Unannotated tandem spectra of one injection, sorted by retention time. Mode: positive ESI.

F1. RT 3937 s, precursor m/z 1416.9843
345.265 0.52
603.179 0.69
801.575 0.55
839.743 1.00
871.887 0.56
1166.369 0.58
1204.298 0.55
1252.272 0.72
1320.263 0.85
1338.482 0.53
1348.198 0.49
1359.481 0.62
1401.199 0.75
1413.401 0.81

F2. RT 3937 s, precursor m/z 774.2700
149.045 0.73
167.055 0.23
184.073 0.86
221.084 1.00
222.085 0.28
223.081 0.22
225.043 0.91
226.043 0.21
227.039 0.26
239.094 0.62
281.051 0.25
295.103 0.18
299.061 0.43
300.062 0.18

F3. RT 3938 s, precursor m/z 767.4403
340.095 0.50
625.727 0.14
626.773 0.12
636.932 0.07
669.058 0.07
707.716 0.10
709.843 0.08
710.742 0.07
711.869 0.53
723.970 0.11
724.846 0.08
748.816 0.29
749.946 1.00
750.676 0.94

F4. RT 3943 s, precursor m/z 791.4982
184.233 0.07
322.187 0.30
323.216 0.10
417.771 0.30
435.664 0.53
605.905 0.09
606.934 0.20
607.815 1.00
651.730 0.08
668.859 0.28
694.904 0.07
773.975 0.16
775.115 0.40
775.851 0.44

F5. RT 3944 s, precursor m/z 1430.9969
826.887 0.78
848.706 0.67
869.782 0.66
928.774 0.75
1066.404 0.68
1071.582 0.62
1083.028 0.78
1221.245 0.86
1337.841 0.56
1371.958 1.00
1375.771 0.57
1411.922 0.61
1413.232 0.91
1418.256 0.63

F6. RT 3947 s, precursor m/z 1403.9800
876.994 0.36
881.214 0.38
1039.079 0.62
1130.650 0.37
1136.220 0.48
1157.733 1.00
1209.341 0.36
1211.154 0.50
1260.764 0.84
1384.246 0.45
1386.266 0.41
1389.028 0.36
1390.012 0.67
1397.865 0.43

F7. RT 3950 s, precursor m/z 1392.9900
353.156 1.00
452.551 0.78
525.802 0.70
628.494 0.69
706.044 0.59
749.660 0.51
775.662 0.69
840.980 0.61
989.309 0.78
998.337 0.51
1079.040 0.71
1274.869 0.59
1349.487 0.70
1369.586 0.79

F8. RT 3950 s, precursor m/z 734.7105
184.160 1.00
185.188 0.13
491.758 0.17
519.748 0.32
547.802 0.09
573.727 0.54
601.775 0.07
658.933 0.33
676.840 0.63
699.999 0.16
702.046 0.08
716.054 0.15
717.009 0.46
717.888 0.63

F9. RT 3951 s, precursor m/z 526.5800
507.927 1.00
508.952 0.10

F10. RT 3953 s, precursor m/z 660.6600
629.893 0.13
630.833 0.14
641.883 0.91
642.832 1.00
643.591 0.05

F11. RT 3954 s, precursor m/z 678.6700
95.086 0.12
133.085 0.18
169.086 0.09
184.073 1.00
264.268 0.12
265.270 0.12
296.686 0.08
307.285 0.08
339.347 0.07
489.302 0.09
578.286 0.08
578.470 0.08
660.641 0.15
660.718 0.25

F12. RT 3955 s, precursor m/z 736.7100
184.168 0.26
185.147 0.18
437.864 0.29
438.673 0.24
464.501 0.17
603.096 0.13
644.984 0.13
660.933 0.21
678.964 0.57
683.436 0.17
701.827 1.00
718.281 0.43
718.948 0.76
719.855 0.96

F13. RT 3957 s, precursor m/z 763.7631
184.073 1.00
185.077 0.24
186.077 0.14

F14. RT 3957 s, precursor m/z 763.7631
184.212 0.68
525.786 0.10
528.001 0.13
578.754 1.00
622.902 0.76
658.944 0.18
676.740 0.33
704.043 0.22
707.896 0.13
728.946 0.21
732.012 0.19
745.188 0.20
745.984 0.70
747.040 0.40

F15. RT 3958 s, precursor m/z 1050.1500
268.300 0.11
269.303 0.06
296.331 0.10
297.334 0.08
507.568 0.05
524.576 0.51
525.580 1.00
526.583 0.50

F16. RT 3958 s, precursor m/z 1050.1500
524.859 0.68
525.815 1.00
526.760 0.36

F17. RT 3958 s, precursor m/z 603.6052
265.323 0.42
281.329 0.09
321.341 0.10
337.413 0.08
379.465 0.10
393.467 0.12
477.574 0.16
491.592 0.11
519.657 0.16
529.673 0.08
533.656 0.12
547.721 0.09
567.688 0.09
585.767 1.00

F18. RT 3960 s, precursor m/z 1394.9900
512.849 0.39
525.223 0.65
821.731 0.83
847.952 0.38
848.785 0.59
850.134 0.31
870.615 1.00
872.982 0.85
1199.821 0.49
1301.969 0.33
1303.454 0.32
1342.363 0.34
1377.406 0.34
1391.758 0.38

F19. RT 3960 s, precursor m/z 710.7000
122.979 0.06
198.964 0.06
264.269 0.06
550.591 0.06
574.762 0.06
598.446 0.29
613.369 0.07
653.495 0.08
654.508 1.00
671.716 0.07
673.005 0.07

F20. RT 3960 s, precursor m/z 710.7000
439.525 0.05
469.681 0.05
482.689 0.05
634.984 0.06
650.532 0.06
651.951 0.06
652.873 0.20
653.781 0.34
654.718 1.00
655.659 0.05
675.043 0.07
691.955 0.41
692.907 0.57
693.893 0.06

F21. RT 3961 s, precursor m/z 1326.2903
541.169 0.61
615.737 0.76
622.771 0.51
695.925 0.75
700.173 0.49
724.823 0.53
740.712 0.50
794.643 0.51
796.019 0.79
812.094 0.62
850.481 0.54
1153.565 0.57
1308.210 0.87
1317.507 1.00

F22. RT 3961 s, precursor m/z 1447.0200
575.746 0.37
576.734 0.10
603.803 0.07
826.779 0.08
843.928 0.06
844.697 0.05
853.731 0.80
854.698 0.39
871.732 1.00
872.694 0.54
1191.412 0.06
1193.154 0.06
1417.681 0.05
1429.503 0.07

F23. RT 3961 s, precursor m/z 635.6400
252.268 0.07
253.271 0.13
254.275 0.08
264.268 0.50
265.272 1.00
266.275 0.63
267.279 0.16
268.300 0.14
269.303 0.08
282.279 0.11
283.282 0.22
284.285 0.16
617.638 0.12
635.634 0.06

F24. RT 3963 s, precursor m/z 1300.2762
383.762 0.56
506.932 0.46
547.889 0.37
644.455 0.48
698.016 0.42
739.911 0.58
776.906 0.54
819.092 0.48
1060.120 0.34
1182.809 0.60
1254.418 0.37
1273.107 0.41
1282.214 1.00
1283.278 0.34

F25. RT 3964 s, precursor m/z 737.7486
634.008 0.04
651.931 0.08
662.974 0.04
675.811 0.05
680.977 0.09
682.862 0.16
703.040 0.05
703.949 0.09
708.582 0.04
720.891 1.00
721.868 0.21

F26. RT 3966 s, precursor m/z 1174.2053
552.775 0.05
569.700 0.08
571.640 0.15
613.721 0.20
650.873 1.00
651.526 0.07
669.962 0.07
688.074 0.08
835.850 0.07
908.272 0.06
1114.276 0.06
1142.249 0.19
1156.354 0.26
1157.506 0.06

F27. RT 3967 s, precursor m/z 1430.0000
575.734 0.16
576.721 0.14
577.672 0.22
851.892 0.31
852.833 0.40
853.914 0.29
855.797 0.18
906.645 0.14
1333.406 1.00
1384.487 0.15
1398.552 0.16
1412.770 0.15
1415.085 0.22
1425.057 0.14

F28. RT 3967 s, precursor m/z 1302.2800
389.076 0.26
420.505 0.26
427.673 0.36
615.023 0.27
741.839 0.45
1069.892 0.44
1170.308 0.29
1172.972 0.43
1243.153 0.26
1246.332 0.29
1272.589 0.55
1275.817 0.33
1284.483 1.00
1285.327 0.47

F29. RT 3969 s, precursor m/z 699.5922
375.417 0.14
429.500 1.00
447.479 0.05
681.093 0.08
681.820 0.44

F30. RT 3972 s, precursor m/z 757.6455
184.053 0.06
365.357 0.07
391.421 0.09
616.780 0.07
619.114 0.07
644.887 0.06
645.857 0.06
696.936 0.06
699.789 1.00
711.246 0.06
722.015 0.07
739.008 0.16
739.933 0.75
740.758 0.07

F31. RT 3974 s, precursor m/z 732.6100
102.985 0.12
120.995 0.56
184.073 1.00
193.016 0.14

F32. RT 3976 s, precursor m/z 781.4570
340.128 0.50
406.283 0.05
408.696 0.04
763.045 0.13
764.518 1.00

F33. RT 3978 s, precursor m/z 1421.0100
287.112 0.29
479.368 0.30
565.770 0.27
575.509 0.29
809.924 0.33
846.779 0.31
932.941 0.31
1072.466 0.30
1171.040 0.57
1345.107 0.35
1345.993 1.00
1349.080 0.38
1363.022 0.28
1376.130 0.34

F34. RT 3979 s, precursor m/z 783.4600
340.198 0.12
341.284 0.15
342.234 0.18
391.669 0.41
406.241 0.04
410.189 0.07
427.180 0.05
501.701 0.05
723.818 0.04
763.814 0.04
766.031 0.43
766.767 1.00

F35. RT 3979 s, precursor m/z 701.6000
359.413 0.29
375.435 0.12
376.453 0.17
377.432 0.08
429.508 0.58
430.483 1.00
431.468 0.72
682.745 0.71
683.817 0.77

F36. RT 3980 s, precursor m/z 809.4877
419.462 0.20
515.658 0.13
626.860 0.13
684.936 0.27
686.009 0.13
697.827 0.12
711.896 0.32
749.880 0.28
750.725 1.00
751.929 0.12
753.859 0.58
766.115 0.29
766.896 0.15
792.007 0.96

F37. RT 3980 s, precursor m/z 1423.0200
573.677 0.26
574.803 0.33
575.787 0.50
576.819 0.23
821.696 0.22
822.808 0.30
847.713 0.91
848.831 0.73
849.777 0.80
850.865 1.00
876.738 0.30
878.071 0.10
1161.561 0.10
1405.560 0.11

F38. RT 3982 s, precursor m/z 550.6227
95.086 0.05
284.295 1.00
294.315 0.11
296.331 0.10
300.326 0.06
532.582 0.10

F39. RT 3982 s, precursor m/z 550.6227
531.852 0.17
532.814 1.00
533.769 0.22

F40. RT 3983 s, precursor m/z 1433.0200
547.714 0.66
561.866 0.44
602.276 0.54
613.972 0.59
828.896 0.47
836.132 0.47
858.984 0.64
1019.784 0.46
1204.375 0.83
1230.374 1.00
1253.661 0.41
1330.423 0.44
1414.583 0.53
1424.366 0.60

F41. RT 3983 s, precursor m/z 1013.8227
135.116 0.04
278.284 0.05
306.315 0.06
313.273 0.04
339.289 0.82
355.331 0.21
376.260 0.35
530.566 0.08
577.566 1.00
595.576 0.06
603.581 0.04
675.543 0.88

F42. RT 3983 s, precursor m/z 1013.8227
561.741 0.20
577.807 0.06
595.832 0.04
675.807 1.00
701.817 0.05
773.788 0.08
996.128 0.32

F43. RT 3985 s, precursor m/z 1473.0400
575.822 0.17
601.815 0.18
852.925 0.27
853.814 0.49
854.790 0.40
869.793 0.19
871.793 0.67
872.777 0.35
879.758 0.71
880.745 0.42
881.829 0.16
897.832 1.00
898.763 0.81
899.768 0.30

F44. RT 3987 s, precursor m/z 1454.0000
575.732 0.22
576.700 0.35
577.695 0.32
602.776 0.41
603.690 0.27
849.709 0.48
850.702 0.70
851.796 0.83
852.739 0.47
876.805 0.43
877.777 0.76
878.811 1.00
879.797 0.49
880.759 0.23

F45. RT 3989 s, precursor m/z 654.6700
635.914 0.52
636.863 1.00

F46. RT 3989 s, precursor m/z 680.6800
266.284 0.12
267.287 0.12
284.295 0.18
285.298 0.22
286.301 0.06
311.314 0.06
313.329 0.07
328.321 0.07
329.324 0.07
352.393 0.08
368.388 0.09
644.654 0.07
661.668 0.46
662.667 1.00

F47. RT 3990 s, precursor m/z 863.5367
563.799 0.25
564.710 0.25
576.770 0.13
589.793 0.24
591.725 0.14
592.727 0.27
678.878 0.10
682.918 0.14
803.635 0.15
804.829 1.00
805.952 0.14
845.150 0.42
846.046 0.46
846.920 0.31

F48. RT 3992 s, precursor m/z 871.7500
184.141 1.00
185.131 0.13
615.697 0.12
686.817 0.09
853.033 0.09
854.005 0.36

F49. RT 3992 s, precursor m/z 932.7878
95.086 0.04
109.101 0.04
184.073 1.00
601.511 0.04

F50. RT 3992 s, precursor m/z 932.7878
549.712 0.09
577.823 0.16
603.734 0.32
613.694 0.07
615.753 0.25
631.905 0.06
633.798 0.09
870.131 0.11
880.012 0.21
882.048 1.00
898.025 0.84
899.058 0.08
915.061 0.38
916.003 0.09

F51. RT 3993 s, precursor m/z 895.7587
184.065 0.64
524.800 0.66
525.779 1.00
526.763 0.18
613.682 0.21
615.765 0.09
713.908 0.08
714.918 0.28
715.912 0.12
732.918 0.07
835.923 0.24
836.949 0.14
877.110 0.10
878.033 0.72

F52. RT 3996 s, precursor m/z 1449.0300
577.713 0.34
601.748 0.24
602.863 0.26
846.914 0.27
847.919 0.64
849.852 0.26
850.864 0.44
855.820 0.21
871.758 0.46
872.800 0.61
873.850 1.00
874.781 0.62
875.747 0.38
876.866 0.34

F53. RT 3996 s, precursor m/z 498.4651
408.736 0.83
479.750 1.00

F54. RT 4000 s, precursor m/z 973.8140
615.739 0.07
871.988 0.07
898.120 0.15
915.262 0.05
916.089 0.05
939.147 0.05
955.184 0.19
956.068 1.00
956.955 0.14

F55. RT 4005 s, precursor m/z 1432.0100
543.877 0.69
604.814 0.57
840.974 0.55
843.843 0.68
853.874 0.76
1058.395 0.67
1137.661 0.52
1313.662 0.51
1332.316 0.61
1348.007 0.58
1355.985 0.59
1413.536 1.00
1414.581 0.89
1415.686 0.64

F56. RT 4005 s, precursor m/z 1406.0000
334.317 0.36
476.414 0.42
779.756 0.36
782.118 0.37
831.298 0.41
864.057 0.39
1020.607 0.53
1049.715 0.41
1143.070 0.69
1260.118 0.44
1317.007 0.41
1345.023 0.41
1364.217 1.00
1388.535 0.84

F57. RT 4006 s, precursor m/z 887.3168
184.081 0.14
547.690 0.11
549.665 0.33
575.810 0.20
587.717 0.22
588.747 0.08
603.773 0.13
613.767 0.09
617.717 0.08
701.746 0.10
851.995 0.12
869.011 0.71
870.025 1.00
871.100 0.18

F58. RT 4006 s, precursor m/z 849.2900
149.045 0.88
167.055 0.30
184.073 0.72
221.084 1.00
222.084 0.56
223.081 0.37
225.042 0.94
226.043 0.39
227.038 0.30
239.094 0.71
274.969 0.77
281.050 0.31
299.061 0.43
575.502 0.45

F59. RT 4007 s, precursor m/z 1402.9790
550.994 0.32
562.507 0.41
660.696 0.37
801.932 0.35
826.849 0.35
853.750 0.69
854.823 0.40
959.852 0.39
1000.274 0.37
1314.802 0.50
1365.817 1.00
1375.478 0.32
1391.185 0.43
1391.914 0.70

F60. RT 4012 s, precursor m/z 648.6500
252.269 0.09
253.272 0.10
264.269 0.70
265.272 1.00
266.275 0.31
282.279 0.17
283.283 0.20
284.285 0.07
576.591 0.04
630.648 0.11
648.648 0.42

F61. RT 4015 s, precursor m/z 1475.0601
575.782 0.25
603.866 0.25
604.667 0.09
853.765 0.58
854.699 0.27
871.655 0.93
872.773 0.59
873.734 0.14
881.842 0.84
882.798 0.36
899.757 1.00
900.793 0.50
901.793 0.08
1192.508 0.14

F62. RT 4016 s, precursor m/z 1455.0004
575.678 0.20
576.732 0.29
577.743 0.30
604.818 0.29
605.781 0.30
849.752 0.25
850.843 0.67
851.760 0.79
852.743 0.63
877.821 0.24
878.802 0.73
879.774 1.00
880.775 0.65
881.789 0.19

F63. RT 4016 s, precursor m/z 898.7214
184.094 1.00
185.083 0.06
615.690 0.16
616.770 0.15
634.735 0.04
641.861 0.08
642.697 0.05
643.850 0.04
713.866 0.26
818.657 0.07
841.013 0.08
880.044 0.17
881.114 0.31
881.935 0.07

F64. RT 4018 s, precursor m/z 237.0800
116.968 0.48
134.978 0.07
195.036 1.00
237.083 0.13

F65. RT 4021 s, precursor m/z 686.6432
429.324 0.16
430.364 0.12
431.280 0.26
432.413 0.07
523.681 0.17
554.894 0.07
581.890 0.06
588.921 0.06
609.768 0.07
628.852 0.15
651.652 0.41
668.047 0.25
668.880 1.00
669.929 0.79

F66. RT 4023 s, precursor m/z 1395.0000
623.978 0.33
784.977 0.42
809.896 0.34
821.758 0.68
822.658 1.00
834.880 0.53
847.741 0.69
848.801 0.63
849.751 0.50
1313.150 0.44
1333.418 0.51
1376.611 0.85
1377.645 0.75
1387.438 0.32

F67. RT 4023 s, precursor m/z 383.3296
107.140 0.21
109.103 0.31
127.171 0.24
157.154 0.61
159.121 0.29
175.207 0.35
179.195 0.17
201.254 0.41
213.258 0.23
215.261 0.28
247.294 1.00
255.323 0.31
297.334 0.43
327.164 0.36

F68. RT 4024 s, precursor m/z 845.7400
184.192 1.00
185.159 0.08
589.708 0.06
660.857 0.38
704.933 0.20
828.078 0.16

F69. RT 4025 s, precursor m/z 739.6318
468.655 0.10
495.678 0.13
523.703 0.06
578.841 0.11
608.954 1.00
610.829 0.05
627.769 0.11
679.058 0.06
681.703 0.11
682.646 0.07
683.790 0.91
721.033 0.16
721.911 0.69
722.836 0.19

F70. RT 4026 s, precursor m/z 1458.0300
608.523 0.50
850.793 0.60
851.718 0.61
852.827 1.00
854.760 0.70
855.997 0.65
865.738 0.50
879.809 0.99
881.046 0.84
882.838 0.98
883.862 0.85
1311.418 0.75
1432.440 0.97
1440.576 0.55

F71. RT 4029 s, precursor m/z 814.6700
184.085 0.31
266.335 0.05
364.353 0.64
390.409 0.22
392.409 1.00
423.498 0.41
451.514 0.39
629.756 0.17
796.916 0.40

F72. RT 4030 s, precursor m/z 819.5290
184.101 0.50
185.169 0.14
322.096 0.73
333.392 0.08
444.881 0.11
464.549 0.09
633.868 0.14
634.881 1.00
721.963 0.20
759.264 0.13
761.318 0.23
801.022 0.36
802.071 0.91
802.766 0.61

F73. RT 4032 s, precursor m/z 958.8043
577.809 0.16
603.724 0.52
604.824 0.11
641.741 0.43
659.834 0.11
899.202 0.10
906.081 0.45
908.033 1.00
922.185 0.11
923.339 0.20
924.081 0.98
940.288 0.19
941.114 0.74
942.171 0.26

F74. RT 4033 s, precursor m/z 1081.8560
470.531 0.52
478.577 0.24
494.480 0.26
505.560 0.23
506.671 0.23
521.582 0.27
522.522 0.28
603.731 0.32
604.752 0.22
781.798 0.36
1024.063 0.26
1050.127 0.65
1063.301 0.91
1064.214 1.00

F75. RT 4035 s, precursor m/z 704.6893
184.104 0.11
686.034 0.09
686.923 1.00
687.804 0.04

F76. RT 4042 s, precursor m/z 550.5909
532.821 1.00
533.792 0.25

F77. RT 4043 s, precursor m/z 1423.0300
548.779 0.16
573.800 0.40
574.731 0.32
575.856 0.31
576.831 0.18
602.950 0.14
822.036 0.48
822.949 0.17
847.021 0.13
847.736 0.62
848.767 1.00
849.791 0.91
850.761 0.69
876.782 0.32

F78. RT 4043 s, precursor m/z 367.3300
133.124 0.80
145.183 1.00
147.152 0.89
159.121 0.98
173.224 0.58
187.202 0.33
199.187 0.29
201.206 0.34
213.182 0.38
219.270 0.78
233.278 0.29
241.264 0.92
255.272 0.77
271.340 0.33

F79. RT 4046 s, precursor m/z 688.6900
95.085 0.06
252.268 0.11
253.272 0.13
264.268 0.97
265.272 1.00
266.275 0.23
282.279 0.24
283.282 0.25
284.285 0.06
292.299 0.06
319.224 0.17
320.227 0.07
669.673 0.09
670.677 0.13

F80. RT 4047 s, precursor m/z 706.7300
184.169 0.22
564.756 0.07
671.015 0.04
688.008 0.07
688.946 1.00
689.931 0.21

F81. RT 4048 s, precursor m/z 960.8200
577.849 0.25
603.861 0.20
604.810 0.08
605.839 0.11
643.748 0.25
880.082 0.09
898.152 0.09
908.119 0.25
910.092 1.00
925.253 0.11
926.102 0.94
942.229 0.12
943.193 0.59
944.131 0.92

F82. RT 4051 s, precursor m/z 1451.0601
575.824 0.30
576.714 0.28
601.784 0.41
602.819 0.42
603.834 0.16
847.665 0.24
848.666 0.29
849.750 0.96
850.798 1.00
873.883 0.16
875.800 0.81
876.824 0.96
877.804 0.22
878.889 0.17

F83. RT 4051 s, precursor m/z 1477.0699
601.797 0.27
849.802 0.40
855.884 0.23
872.854 0.41
873.748 0.57
874.801 0.30
875.815 1.00
876.768 0.91
877.839 0.24
882.888 0.23
899.834 0.34
900.827 0.38
901.816 0.60
902.776 0.38

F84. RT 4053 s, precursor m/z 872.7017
184.167 0.80
616.759 0.05
687.867 1.00
688.486 0.04
854.139 0.08
855.118 0.17

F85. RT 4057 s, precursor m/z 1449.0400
552.586 0.45
576.650 0.38
847.050 0.67
848.702 0.58
853.699 0.41
854.647 0.45
855.784 0.70
871.957 0.41
873.725 0.38
874.838 1.00
876.853 0.34
1324.797 0.37
1362.253 0.34
1423.218 0.31

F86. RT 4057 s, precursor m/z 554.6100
296.331 0.36
297.335 0.48
298.338 0.06
300.326 0.04
301.330 0.05
535.601 0.23
536.605 0.07
554.615 1.00

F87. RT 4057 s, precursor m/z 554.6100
535.958 1.00
537.016 0.08

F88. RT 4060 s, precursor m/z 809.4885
340.120 0.38
433.890 0.07
436.262 0.16
684.945 0.05
749.876 0.08
750.859 0.15
753.933 0.10
791.228 0.11
792.466 1.00

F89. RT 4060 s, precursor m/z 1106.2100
296.330 0.04
552.607 0.47
553.610 1.00
554.613 0.49

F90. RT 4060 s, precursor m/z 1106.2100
552.977 0.53
553.863 1.00
554.794 0.51

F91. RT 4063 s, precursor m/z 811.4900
340.103 0.23
341.188 0.11
342.109 0.20
436.667 1.00
627.793 0.10
751.275 0.16
752.074 0.11
752.898 0.24
753.986 0.07
754.844 0.08
783.740 0.07
792.922 0.31
794.026 0.82
794.733 0.53

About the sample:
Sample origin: Homo sapiens
MS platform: LTQ Orbitrap Velos
Study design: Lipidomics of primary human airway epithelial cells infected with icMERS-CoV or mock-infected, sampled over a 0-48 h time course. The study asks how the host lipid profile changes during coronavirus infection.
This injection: time: 0 h; treatment: icMERS-CoV infection; method: lipidomics LC-MS/MS positive mode, HSS T3 column, LTQ Orbitrap Velos; material: primary human airway epithelial cells
Data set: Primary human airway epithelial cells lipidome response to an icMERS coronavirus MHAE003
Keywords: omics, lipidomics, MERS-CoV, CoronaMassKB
